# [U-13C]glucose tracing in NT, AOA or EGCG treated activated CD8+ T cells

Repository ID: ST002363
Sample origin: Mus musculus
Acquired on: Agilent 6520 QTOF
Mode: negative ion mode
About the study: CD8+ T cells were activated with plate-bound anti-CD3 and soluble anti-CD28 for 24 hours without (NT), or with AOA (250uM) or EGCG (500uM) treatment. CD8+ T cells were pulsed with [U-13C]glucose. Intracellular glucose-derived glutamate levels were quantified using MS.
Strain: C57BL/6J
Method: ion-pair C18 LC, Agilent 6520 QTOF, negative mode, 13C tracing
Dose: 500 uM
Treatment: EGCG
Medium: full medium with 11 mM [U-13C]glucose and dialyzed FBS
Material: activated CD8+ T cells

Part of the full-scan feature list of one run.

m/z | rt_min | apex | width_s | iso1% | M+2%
291.007 | 1.05 | 1.4e3 | 6 | - | -
259.003 | 1.05 | 1.3e3 | 4 | - | -
357.004 | 1.06 | 1.1e3 | 3 | - | -
318.999 | 1.06 | 1.3e3 | 4 | - | -
337.014 | 1.06 | 1.2e3 | 1 | - | -
325.001 | 1.07 | 1.2e3 | 12 | - | -
278.993 | 1.07 | 1.3e3 | 5 | - | -
375.000 | 1.07 | 1.2e3 | 5 | - | -
241.005 | 1.07 | 1.5e3 | 5 | - | -
338.998 | 1.07 | 1.3e3 | 2 | - | -
246.997 | 1.08 | 1.2e3 | 3 | - | -
379.002 | 1.08 | 1.1e3 | 8 | - | -
296.986 | 1.08 | 3.0e3 | 24 | - | -
268.994 | 1.08 | 1.2e3 | 2 | - | -
323.009 | 1.09 | 1.2e3 | 2 | - | -
361.000 | 1.09 | 1.4e3 | 21 | - | -
268.998 | 1.11 | 1.2e3 | 4 | - | -
343.002 | 1.11 | 1.5e3 | 15 | - | -
197.963 | 1.11 | 1.2e3 | 10 | - | -
170.944 | 1.12 | 2.5e3 | 20 | - | -
258.999 | 1.12 | 1.4e3 | 5 | - | -
241.004 | 1.12 | 1.3e3 | 3 | - | -
276.997 | 1.13 | 1.2e3 | 4 | - | -
226.988 | 1.15 | 2.1e3 | 9 | - | -
280.995 | 1.16 | 1.2e3 | 3 | - | -
330.997 | 1.17 | 1.1e3 | 8 | - | -
264.994 | 1.18 | 1.5e3 | 7 | - | -
281.000 | 1.19 | 1.1e3 | 2 | - | -
246.997 | 1.20 | 1.3e3 | 3 | - | -
177.000 | 1.20 | 1.2e3 | 3 | - | -
355.007 | 1.21 | 1.7e3 | 22 | - | -
401.007 | 1.21 | 1.1e3 | 9 | - | -
330.993 | 1.21 | 1.6e3 | 2 | - | -
360.997 | 1.21 | 1.5e3 | 5 | - | -
291.004 | 1.22 | 1.5e3 | 10 | - | -
318.999 | 1.22 | 1.3e3 | 5 | - | -
369.004 | 1.22 | 1.4e3 | 6 | - | -
413.004 | 1.22 | 1.3e3 | 6 | - | -
371.001 | 1.22 | 1.2e3 | 7 | - | -
387.010 | 1.22 | 1.2e3 | 12 | - | -
383.005 | 1.22 | 1.1e3 | 1 | - | -
471.009 | 1.23 | 1.2e3 | 6 | - | -
373.005 | 1.23 | 1.6e3 | 2 | - | -
244.997 | 1.24 | 1.5e3 | 8 | - | -
397.000 | 1.24 | 1.3e3 | 1 | - | -
226.990 | 1.24 | 2.4e3 | 5 | - | -
264.994 | 1.24 | 1.9e3 | 10 | - | -
247.000 | 1.24 | 1.3e3 | 2 | - | -
363.004 | 1.24 | 1.2e3 | 3 | - | -
445.004 | 1.24 | 1.2e3 | 11 | - | -
241.007 | 1.24 | 1.7e3 | 8 | - | -
268.998 | 1.24 | 1.6e3 | 3 | - | -
453.008 | 1.24 | 1.4e3 | 5 | - | -
353.003 | 1.24 | 1.2e3 | 3 | - | -
369.000 | 1.25 | 1.5e3 | 1 | - | -
337.007 | 1.25 | 1.3e3 | 2 | - | -
234.995 | 1.25 | 1.2e3 | 12 | - | -
165.038 | 1.25 | 1.5e3 | 7 | - | -
451.015 | 1.25 | 1.4e3 | 5 | - | -
429.009 | 1.25 | 1.2e3 | 8 | - | -
447.009 | 1.25 | 1.1e3 | 7 | - | -
349.003 | 1.25 | 1.1e3 | 6 | - | -
319.000 | 1.26 | 1.5e3 | 2 | - | -
459.008 | 1.26 | 1.2e3 | 7 | - | -
315.003 | 1.26 | 1.1e3 | 5 | - | -
411.006 | 1.26 | 1.2e3 | 4 | - | -
303.003 | 1.26 | 1.2e3 | 8 | - | -
367.004 | 1.26 | 1.1e3 | 6 | - | -
401.006 | 1.27 | 1.5e3 | 4 | - | -
335.000 | 1.27 | 1.4e3 | 17 | - | -
391.003 | 1.27 | 1.4e3 | 7 | - | -
375.005 | 1.27 | 1.3e3 | 6 | - | -
397.004 | 1.27 | 1.3e3 | 6 | - | -
218.991 | 1.27 | 1.6e3 | 8 | - | -
423.004 | 1.27 | 1.5e3 | 7 | - | -
385.001 | 1.27 | 1.4e3 | 3 | - | -
367.008 | 1.27 | 1.4e3 | 2 | - | -
383.009 | 1.27 | 1.3e3 | 5 | - | -
413.007 | 1.27 | 1.2e3 | 4 | - | -
296.991 | 1.27 | 2.6e3 | 3 | - | -
283.004 | 1.27 | 1.3e3 | 10 | - | -
226.993 | 1.28 | 2.4e3 | 5 | - | -
273.012 | 1.28 | 1.7e3 | 15 | - | -
433.007 | 1.28 | 1.5e3 | 4 | - | -
269.000 | 1.28 | 1.4e3 | 1 | - | -
276.999 | 1.28 | 1.4e3 | 5 | - | -
346.998 | 1.28 | 1.3e3 | 3 | - | -
209.003 | 1.28 | 1.9e3 | 13 | - | -
455.003 | 1.28 | 1.5e3 | 3 | - | -
355.010 | 1.29 | 2.0e3 | 6 | - | -
321.005 | 1.29 | 1.6e3 | 10 | - | -
309.003 | 1.29 | 1.5e3 | 1 | - | -
369.006 | 1.29 | 1.5e3 | 5 | - | -
385.007 | 1.29 | 1.3e3 | 4 | - | -
467.006 | 1.29 | 1.2e3 | 10 | - | -
278.993 | 1.29 | 1.7e3 | 2 | - | -
387.012 | 1.29 | 1.4e3 | 6 | - | -
299.003 | 1.29 | 1.4e3 | 4 | - | -
256.994 | 1.29 | 1.3e3 | 2 | - | -
263.001 | 1.29 | 1.2e3 | 3 | - | -
252.993 | 1.29 | 1.2e3 | 10 | - | -
260.993 | 1.29 | 1.2e3 | 1 | - | -
451.009 | 1.29 | 1.2e3 | 6 | - | -
318.999 | 1.30 | 1.8e3 | 3 | - | -
433.140 | 1.30 | 1.6e3 | 3 | 29 | -
417.006 | 1.30 | 1.4e3 | 8 | - | -
250.144 | 1.30 | 1.3e3 | 3 | - | -
251.000 | 1.30 | 1.2e3 | 4 | - | -
349.005 | 1.31 | 1.2e3 | 1 | - | -
427.007 | 1.31 | 1.2e3 | 7 | - | -
298.999 | 1.32 | 1.3e3 | 2 | - | -
262.997 | 1.32 | 1.3e3 | 7 | - | -
194.997 | 1.32 | 1.2e3 | 11 | - | -
365.004 | 1.32 | 1.2e3 | 4 | - | -
278.988 | 1.32 | 1.8e3 | 4 | - | -
333.003 | 1.32 | 1.7e3 | 14 | - | -
337.010 | 1.32 | 1.6e3 | 12 | - | -
377.002 | 1.32 | 1.6e3 | 12 | - | -
328.998 | 1.32 | 1.5e3 | 10 | - | -
228.994 | 1.32 | 1.4e3 | 5 | - | -
291.005 | 1.33 | 2.0e3 | 7 | - | -
241.007 | 1.33 | 2.1e3 | 3 | - | -
268.995 | 1.33 | 1.9e3 | 5 | - | -
256.997 | 1.33 | 1.3e3 | 2 | - | -
453.005 | 1.33 | 1.2e3 | 2 | - | -
296.987 | 1.33 | 3.8e3 | 10 | - | -
176.999 | 1.33 | 1.6e3 | 8 | - | -
194.994 | 1.33 | 1.4e3 | 4 | - | -
317.003 | 1.33 | 1.4e3 | 10 | - | -
330.996 | 1.34 | 1.7e3 | 11 | - | -
305.010 | 1.34 | 1.7e3 | 7 | - | -
437.009 | 1.34 | 1.7e3 | 16 | - | -
244.996 | 1.34 | 1.6e3 | 3 | - | -
231.001 | 1.34 | 1.3e3 | 2 | - | -
447.009 | 1.34 | 1.2e3 | 3 | - | -
367.002 | 1.35 | 1.4e3 | 6 | - | -
337.006 | 1.35 | 1.3e3 | 1 | - | -
268.992 | 1.35 | 1.8e3 | 2 | - | -
280.996 | 1.35 | 1.8e3 | 13 | - | -
286.994 | 1.35 | 1.3e3 | 2 | - | -
363.007 | 1.36 | 1.3e3 | 5 | - | -
321.001 | 1.36 | 1.3e3 | 3 | - | -
421.001 | 1.37 | 1.3e3 | 2 | - | -
313.004 | 1.37 | 1.2e3 | 2 | - | -
239.127 | 1.37 | 1.4e3 | 2 | - | -
359.004 | 1.37 | 1.3e3 | 2 | - | -
105.960 | 1.38 | 2.0e3 | 4 | - | -
239.057 | 1.38 | 1.5e3 | 3 | 24 | -
256.997 | 1.38 | 1.2e3 | 3 | - | -
489.007 | 1.38 | 1.2e3 | 12 | - | -
213.011 | 1.38 | 1.9e3 | 2 | - | -
223.013 | 1.38 | 1.5e3 | 13 | - | -
226.990 | 1.39 | 2.7e3 | 6 | - | -
294.998 | 1.39 | 1.9e3 | 4 | - | -
378.999 | 1.39 | 1.4e3 | 17 | - | -
236.990 | 1.39 | 1.4e3 | 5 | - | -
355.007 | 1.39 | 2.1e3 | 4 | - | -
246.995 | 1.39 | 1.6e3 | 6 | - | -
380.999 | 1.39 | 1.6e3 | 9 | - | -
337.012 | 1.39 | 1.6e3 | 2 | - | -
199.804 | 1.40 | 3.3e3 | 2 | - | -
180.981 | 1.40 | 2.2e3 | 12 | - | -
291.006 | 1.40 | 2.1e3 | 4 | - | -
343.003 | 1.40 | 2.1e3 | 14 | 14 | -
264.995 | 1.40 | 1.9e3 | 3 | - | -
369.003 | 1.40 | 1.6e3 | 4 | - | -
435.006 | 1.40 | 1.5e3 | 20 | - | -
347.001 | 1.40 | 1.3e3 | 3 | - | -
499.007 | 1.40 | 1.2e3 | 4 | - | -
351.000 | 1.40 | 1.9e3 | 15 | - | -
278.993 | 1.40 | 1.6e3 | 5 | - | -
106.004 | 1.40 | 1.6e3 | 3 | - | -
353.003 | 1.40 | 1.5e3 | 8 | - | -
413.004 | 1.40 | 1.5e3 | 11 | - | -
194.997 | 1.40 | 1.4e3 | 3 | - | -
433.011 | 1.40 | 1.4e3 | 4 | - | -
177.002 | 1.40 | 1.4e3 | 3 | - | -
365.010 | 1.40 | 1.3e3 | 6 | - | -
285.000 | 1.40 | 1.2e3 | 14 | - | -
323.006 | 1.40 | 2.5e3 | 14 | - | -
308.999 | 1.40 | 2.2e3 | 7 | - | -
383.009 | 1.40 | 2.1e3 | 6 | - | -
307.000 | 1.40 | 1.9e3 | 6 | - | -
393.001 | 1.40 | 1.8e3 | 19 | - | -
300.999 | 1.40 | 1.8e3 | 14 | - | -
289.003 | 1.40 | 1.8e3 | 13 | - | -
273.009 | 1.40 | 1.7e3 | 3 | - | -
321.005 | 1.40 | 1.7e3 | 7 | - | -
244.997 | 1.40 | 1.7e3 | 5 | - | -
330.998 | 1.40 | 1.6e3 | 4 | - | -
395.001 | 1.40 | 1.6e3 | 17 | - | -
421.008 | 1.40 | 1.6e3 | 13 | - | -
286.998 | 1.40 | 1.6e3 | 2 | - | -
407.003 | 1.40 | 1.5e3 | 15 | - | -
305.009 | 1.40 | 1.5e3 | 3 | - | -
417.007 | 1.40 | 1.5e3 | 7 | 27 | 108
234.992 | 1.40 | 1.5e3 | 5 | - | -
311.000 | 1.40 | 1.4e3 | 8 | - | -
457.006 | 1.40 | 1.4e3 | 15 | - | -
348.999 | 1.40 | 1.4e3 | 7 | - | -
367.006 | 1.40 | 1.4e3 | 3 | - | -
505.007 | 1.40 | 1.2e3 | 9 | - | -
459.005 | 1.40 | 1.2e3 | 9 | - | -
513.008 | 1.40 | 1.1e3 | 4 | - | -
259.000 | 1.41 | 2.5e3 | 13 | - | -
341.002 | 1.41 | 2.4e3 | 14 | - | -
373.004 | 1.41 | 2.3e3 | 15 | - | -
357.001 | 1.41 | 2.2e3 | 15 | - | -
241.006 | 1.41 | 2.1e3 | 4 | - | -
405.007 | 1.41 | 2.0e3 | 15 | - | -
276.996 | 1.41 | 2.0e3 | 5 | - | -
401.005 | 1.41 | 1.9e3 | 3 | - | -
339.001 | 1.41 | 1.9e3 | 15 | - | -
346.177 | 1.41 | 1.7e3 | 2 | 28 | -
437.012 | 1.41 | 1.7e3 | 3 | - | -
423.003 | 1.41 | 1.6e3 | 10 | - | -
315.000 | 1.41 | 1.6e3 | 9 | - | -
415.009 | 1.41 | 1.5e3 | 10 | - | -
429.001 | 1.41 | 1.5e3 | 2 | - | -
465.008 | 1.41 | 1.5e3 | 4 | - | -
335.003 | 1.41 | 1.4e3 | 4 | - | -
403.009 | 1.41 | 1.4e3 | 2 | - | -
411.001 | 1.41 | 1.4e3 | 5 | - | -
385.001 | 1.41 | 1.4e3 | 5 | - | -
453.005 | 1.41 | 1.4e3 | 4 | - | -
316.999 | 1.41 | 1.3e3 | 4 | - | -
441.004 | 1.41 | 1.3e3 | 16 | - | -
425.003 | 1.41 | 1.3e3 | 11 | - | -
298.998 | 1.41 | 1.3e3 | 4 | - | -
489.008 | 1.41 | 1.3e3 | 3 | - | -
302.998 | 1.41 | 1.3e3 | 2 | - | -
260.996 | 1.41 | 1.3e3 | 7 | - | -
501.013 | 1.41 | 1.2e3 | 9 | - | -
463.005 | 1.41 | 1.2e3 | 6 | - | -
292.995 | 1.41 | 1.1e3 | 2 | - | -
513.016 | 1.41 | 1.1e3 | 3 | - | -
455.007 | 1.41 | 2.0e3 | 14 | - | -
359.000 | 1.41 | 1.9e3 | 15 | - | -
218.990 | 1.41 | 1.9e3 | 6 | - | -
319.000 | 1.41 | 1.8e3 | 5 | - | -
301.001 | 1.41 | 1.8e3 | 3 | - | -
337.004 | 1.41 | 1.7e3 | 3 | - | -
342.999 | 1.41 | 1.7e3 | 4 | - | -
469.011 | 1.41 | 1.7e3 | 14 | - | -
487.009 | 1.41 | 1.6e3 | 13 | - | -
451.012 | 1.41 | 1.6e3 | 3 | - | -
473.005 | 1.41 | 1.5e3 | 15 | - | -
431.005 | 1.41 | 1.4e3 | 3 | - | -
283.003 | 1.41 | 1.4e3 | 3 | - | -
399.007 | 1.41 | 1.4e3 | 12 | - | -
449.008 | 1.41 | 1.4e3 | 13 | - | -
328.997 | 1.41 | 1.3e3 | 2 | - | -
274.996 | 1.41 | 1.3e3 | 14 | - | -
230.998 | 1.41 | 1.2e3 | 12 | - | -
292.999 | 1.41 | 1.2e3 | 10 | - | -
485.008 | 1.41 | 1.2e3 | 4 | - | -
467.011 | 1.41 | 1.2e3 | 2 | - | -
427.002 | 1.41 | 1.2e3 | 2 | - | -
411.006 | 1.41 | 1.2e3 | 2 | - | -
226.994 | 1.42 | 2.1e3 | 1 | - | -
375.000 | 1.42 | 2.0e3 | 10 | - | -
391.004 | 1.42 | 1.9e3 | 2 | - | -
250.999 | 1.42 | 1.7e3 | 7 | - | -
439.006 | 1.42 | 1.6e3 | 14 | - | -
325.001 | 1.42 | 1.4e3 | 9 | - | -
371.009 | 1.42 | 1.4e3 | 3 | - | -
445.004 | 1.42 | 1.4e3 | 6 | - | -
447.010 | 1.42 | 1.4e3 | 3 | - | -
475.007 | 1.42 | 1.3e3 | 17 | - | -
531.007 | 1.42 | 1.3e3 | 6 | - | -
481.010 | 1.42 | 1.3e3 | 4 | - | -
429.009 | 1.42 | 1.2e3 | 7 | - | -
361.000 | 1.42 | 2.4e3 | 10 | 14 | 63
371.016 | 1.43 | 1.3e3 | 1 | - | -
355.284 | 1.43 | 1.2e3 | 1 | - | -
283.263 | 1.43 | 4.1e3 | 2 | 23 | -
255.233 | 1.44 | 2.7e3 | 2 | 21 | -
297.244 | 1.46 | 3.1e3 | 2 | - | -
313.239 | 1.47 | 1.1e3 | 1 | - | -
185.082 | 1.47 | 4.3e3 | 2 | 13 | -
261.135 | 1.48 | 1.6e3 | 2 | - | -
105.991 | 1.48 | 2.6e3 | 3 | - | -
162.838 | 1.49 | 1.4e3 | 5 | - | -
475.009 | 1.49 | 1.3e3 | 2 | - | -
269.213 | 1.49 | 1.2e3 | 2 | - | -
443.009 | 1.49 | 1.2e3 | 3 | - | -
369.004 | 1.49 | 2.0e3 | 1 | - | -
346.872 | 1.49 | 2.0e3 | 2 | - | -
483.015 | 1.49 | 1.4e3 | 2 | - | -
293.000 | 1.49 | 1.4e3 | 2 | - | -
260.992 | 1.49 | 1.4e3 | 2 | - | -
180.985 | 1.49 | 1.2e3 | 2 | - | -
367.008 | 1.49 | 1.2e3 | 1 | - | -
391.005 | 1.50 | 1.8e3 | 2 | - | -
407.256 | 1.50 | 1.7e3 | 2 | - | -
429.011 | 1.50 | 1.5e3 | 3 | - | -
501.015 | 1.50 | 1.4e3 | 6 | - | -
479.016 | 1.50 | 1.3e3 | 2 | - | -
493.010 | 1.50 | 1.2e3 | 3 | - | -
511.014 | 1.50 | 1.2e3 | 4 | - | -
259.003 | 1.50 | 1.9e3 | 2 | - | -
251.001 | 1.50 | 1.6e3 | 3 | - | -
160.841 | 1.50 | 1.4e3 | 5 | - | -
519.015 | 1.50 | 1.1e3 | 3 | - | -
330.997 | 1.50 | 1.7e3 | 4 | - | -
303.000 | 1.50 | 1.7e3 | 3 | - | -
287.001 | 1.50 | 1.5e3 | 1 | - | -
411.008 | 1.50 | 1.5e3 | 2 | - | -
429.004 | 1.50 | 1.4e3 | 4 | - | -
360.999 | 1.51 | 2.7e3 | 12 | 17 | -
391.000 | 1.51 | 2.6e3 | 3 | - | -
276.997 | 1.51 | 2.2e3 | 3 | - | -
234.993 | 1.51 | 1.8e3 | 7 | - | -
491.000 | 1.51 | 1.2e3 | 2 | - | -
507.006 | 1.51 | 1.1e3 | 4 | - | -
226.991 | 1.51 | 3.6e3 | 2 | - | -
195.810 | 1.51 | 3.4e3 | 4 | - | -
264.994 | 1.51 | 3.1e3 | 5 | - | -
238.991 | 1.51 | 2.2e3 | 4 | - | -
114.992 | 1.51 | 1.8e3 | 5 | - | -
228.992 | 1.51 | 1.7e3 | 2 | - | -
481.009 | 1.51 | 1.3e3 | 2 | - | -
197.807 | 1.52 | 3.9e3 | 4 | - | -
277.144 | 1.52 | 3.8e3 | 2 | 23 | -
268.995 | 1.52 | 2.6e3 | 7 | - | -
301.001 | 1.52 | 2.4e3 | 5 | - | -
395.003 | 1.52 | 2.2e3 | 7 | - | -
305.006 | 1.52 | 1.8e3 | 3 | - | -
310.996 | 1.52 | 1.6e3 | 3 | - | -
224.998 | 1.52 | 1.4e3 | 4 | - | -
479.009 | 1.52 | 1.3e3 | 2 | - | -
495.008 | 1.52 | 1.3e3 | 4 | - | -
138.020 | 1.52 | 2.5e3 | 2 | - | -
199.804 | 1.52 | 1.9e3 | 3 | - | -
369.007 | 1.52 | 1.8e3 | 1 | - | -
289.004 | 1.52 | 1.7e3 | 4 | - | -
433.011 | 1.52 | 1.6e3 | 2 | - | -
231.000 | 1.52 | 1.5e3 | 3 | - | -
483.008 | 1.52 | 1.3e3 | 1 | - | -
144.993 | 1.53 | 2.9e3 | 8 | - | -
403.005 | 1.53 | 1.7e3 | 5 | - | -
445.004 | 1.53 | 1.5e3 | 2 | - | -
353.003 | 1.53 | 1.5e3 | 4 | - | -
443.005 | 1.53 | 1.4e3 | 12 | - | -
358.998 | 1.53 | 2.2e3 | 3 | - | -
283.002 | 1.53 | 1.8e3 | 3 | - | -
323.005 | 1.53 | 2.8e3 | 4 | - | -
278.991 | 1.53 | 1.7e3 | 5 | - | -
323.009 | 1.54 | 3.0e3 | 3 | - | -
274.992 | 1.54 | 2.0e3 | 3 | - | -
427.004 | 1.54 | 1.3e3 | 2 | - | -
330.994 | 1.54 | 2.0e3 | 2 | - | -
246.998 | 1.54 | 2.0e3 | 12 | - | -
180.987 | 1.54 | 1.6e3 | 3 | - | -
346.870 | 1.55 | 3.9e3 | 1 | - | -
348.869 | 1.55 | 2.7e3 | 2 | - | -
347.000 | 1.55 | 1.8e3 | 5 | - | -
271.006 | 1.55 | 1.4e3 | 4 | - | -
136.862 | 1.55 | 1.3e3 | 2 | - | -
191.004 | 1.55 | 1.3e3 | 3 | - | -
278.988 | 1.55 | 1.9e3 | 1 | - | -
451.011 | 1.55 | 1.9e3 | 6 | - | -
495.013 | 1.55 | 1.1e3 | 4 | - | -
134.865 | 1.55 | 3.1e3 | 2 | - | -
132.867 | 1.55 | 3.0e3 | 2 | - | -
274.998 | 1.55 | 1.8e3 | 8 | - | -
236.996 | 1.55 | 1.7e3 | 3 | - | -
427.010 | 1.55 | 1.5e3 | 10 | - | -
505.008 | 1.55 | 1.4e3 | 5 | - | -
317.003 | 1.56 | 2.0e3 | 7 | - | -
371.005 | 1.56 | 1.9e3 | 10 | - | -
399.008 | 1.56 | 1.9e3 | 5 | - | -
363.004 | 1.56 | 1.9e3 | 6 | 17 | -
328.999 | 1.56 | 1.7e3 | 7 | - | -
517.011 | 1.56 | 1.4e3 | 9 | - | -
461.005 | 1.56 | 1.2e3 | 1 | - | -
437.010 | 1.56 | 2.6e3 | 12 | - | -
299.000 | 1.56 | 1.9e3 | 6 | - | -
413.005 | 1.56 | 1.9e3 | 11 | - | -
397.006 | 1.56 | 1.9e3 | 11 | - | -
467.008 | 1.56 | 1.8e3 | 12 | - | -
242.996 | 1.56 | 1.4e3 | 4 | - | -
481.008 | 1.56 | 1.3e3 | 2 | - | -
539.012 | 1.56 | 1.2e3 | 11 | - | -
493.012 | 1.56 | 1.2e3 | 4 | - | -
543.010 | 1.56 | 1.1e3 | 10 | - | -
433.010 | 1.57 | 2.4e3 | 8 | 19 | -
419.010 | 1.57 | 2.2e3 | 17 | - | -
353.007 | 1.57 | 2.1e3 | 3 | - | -
251.002 | 1.57 | 2.1e3 | 2 | - | -
335.000 | 1.57 | 2.0e3 | 6 | - | -
283.006 | 1.57 | 1.9e3 | 3 | - | -
117.019 | 1.57 | 1.9e3 | 2 | - | -
349.005 | 1.57 | 1.8e3 | 6 | - | -
409.003 | 1.57 | 1.8e3 | 8 | - | -
431.006 | 1.57 | 1.8e3 | 8 | - | -
234.997 | 1.57 | 1.7e3 | 4 | - | -
483.012 | 1.57 | 1.7e3 | 10 | - | -
241.996 | 1.57 | 1.5e3 | 3 | - | -
475.010 | 1.57 | 1.5e3 | 2 | - | -
